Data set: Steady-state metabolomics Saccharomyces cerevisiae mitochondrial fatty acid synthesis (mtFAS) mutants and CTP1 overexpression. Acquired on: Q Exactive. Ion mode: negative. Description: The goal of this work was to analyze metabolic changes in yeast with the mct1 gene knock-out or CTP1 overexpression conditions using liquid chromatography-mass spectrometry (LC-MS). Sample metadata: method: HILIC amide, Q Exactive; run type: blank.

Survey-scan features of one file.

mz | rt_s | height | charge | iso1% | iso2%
125.036 | 150 | 3.2e6 | - | - | -
111.020 | 150 | 2.9e6 | - | - | -
110.025 | 150 | 1.5e6 | - | - | -
93.021 | 150 | 1.0e6 | - | - | -
112.004 | 150 | 8.7e5 | - | - | -
100.004 | 150 | 8.6e5 | - | - | -
124.015 | 150 | 1.9e6 | - | - | -
108.021 | 151 | 2.7e6 | - | - | -
101.000 | 151 | 1.7e6 | - | - | -
151.052 | 153 | 2.4e6 | - | - | -
139.052 | 153 | 2.1e6 | - | - | -
104.026 | 153 | 2.2e6 | - | - | -
96.057 | 154 | 4.1e6 | - | - | -
129.034 | 155 | 1.2e6 | - | - | -
129.033 | 156 | 1.1e6 | - | - | -
98.025 | 157 | 1.8e6 | - | - | -
135.895 | 157 | 1.6e6 | - | - | -
139.052 | 158 | 2.4e6 | - | - | -
193.073 | 158 | 2.1e6 | - | - | -
192.078 | 158 | 1.9e6 | - | - | -
137.072 | 158 | 1.5e6 | - | - | -
202.062 | 158 | 1.2e6 | - | - | -
161.036 | 158 | 9.9e5 | - | - | -
324.121 | 158 | 8.9e5 | - | - | -
153.067 | 158 | 8.9e5 | - | - | -
97.041 | 158 | 2.8e6 | - | - | -
91.034 | 158 | 2.2e6 | - | - | -
180.078 | 158 | 1.9e6 | - | - | -
145.041 | 159 | 1.3e6 | - | - | -
283.095 | 159 | 1.2e6 | - | - | -
137.036 | 159 | 3.4e6 | - | - | -
94.030 | 159 | 1.9e6 | - | - | -
148.063 | 159 | 1.6e6 | - | - | -
181.052 | 160 | 3.6e6 | - | - | -
176.047 | 160 | 2.8e6 | - | - | -
188.047 | 160 | 1.7e6 | - | - | -
204.078 | 160 | 1.5e6 | - | - | -
242.068 | 160 | 1.5e6 | - | - | -
312.121 | 160 | 1.2e6 | - | - | -
272.115 | 160 | 1.2e6 | - | - | -
165.067 | 160 | 1.2e6 | - | - | -
268.120 | 160 | 1.1e6 | - | - | -
103.018 | 160 | 1.1e6 | - | - | -
309.111 | 160 | 9.3e5 | - | - | -
101.000 | 160 | 1.2e6 | - | - | -
131.041 | 160 | 1.7e6 | - | - | -
96.046 | 160 | 8.9e5 | - | - | -
205.109 | 161 | 1.3e6 | - | - | -
124.056 | 161 | 1.1e6 | - | - | -
178.062 | 161 | 3.7e6 | - | - | -
133.060 | 161 | 3.3e6 | - | - | -
267.100 | 161 | 3.2e6 | - | - | -
117.046 | 161 | 3.2e6 | - | - | -
166.062 | 161 | 3.2e6 | - | - | -
147.057 | 161 | 3.1e6 | - | - | -
203.058 | 161 | 2.8e6 | - | - | -
186.067 | 161 | 2.7e6 | - | - | -
217.073 | 161 | 2.7e6 | - | - | -
219.089 | 161 | 2.3e6 | - | - | -
188.083 | 161 | 2.2e6 | - | - | -
258.099 | 161 | 2.1e6 | - | - | -
285.111 | 161 | 2.0e6 | - | - | -
252.089 | 161 | 1.9e6 | - | - | -
256.084 | 161 | 1.9e6 | - | - | -
229.073 | 161 | 1.8e6 | - | - | -
211.063 | 161 | 1.8e6 | - | - | -
231.089 | 161 | 1.8e6 | - | - | -
273.110 | 161 | 1.7e6 | - | - | -
93.046 | 161 | 1.7e6 | - | - | -
225.078 | 161 | 1.7e6 | - | - | -
207.089 | 161 | 1.7e6 | - | - | -
149.072 | 161 | 1.7e6 | - | - | -
220.084 | 161 | 1.5e6 | - | - | -
159.057 | 161 | 1.4e6 | - | - | -
163.052 | 161 | 1.4e6 | - | - | -
297.110 | 161 | 1.4e6 | - | - | -
243.089 | 161 | 1.4e6 | - | - | -
310.106 | 161 | 1.2e6 | - | - | -
233.104 | 161 | 1.2e6 | - | - | -
108.046 | 161 | 1.1e6 | - | - | -
147.040 | 161 | 1.1e6 | - | - | -
198.067 | 161 | 1.1e6 | - | - | -
163.071 | 161 | 1.0e6 | - | - | -
228.053 | 161 | 1.0e6 | - | - | -
157.060 | 161 | 1.0e6 | - | - | -
287.126 | 161 | 1.0e6 | - | - | -
235.084 | 161 | 1.0e6 | - | - | -
268.084 | 161 | 9.9e5 | - | - | -
326.137 | 161 | 9.7e5 | - | - | -
175.051 | 161 | 9.5e5 | - | - | -
333.121 | 161 | 9.1e5 | - | - | -
266.105 | 161 | 9.1e5 | - | - | -
300.121 | 161 | 8.9e5 | - | - | -
298.105 | 161 | 8.8e5 | - | - | -
136.056 | 161 | 8.7e5 | - | - | -
234.100 | 162 | 1.0e6 | - | - | -
188.066 | 162 | 1.1e6 | - | - | -
120.033 | 162 | 8.6e5 | - | - | -
153.067 | 162 | 9.9e5 | - | - | -
122.040 | 162 | 8.7e5 | - | - | -
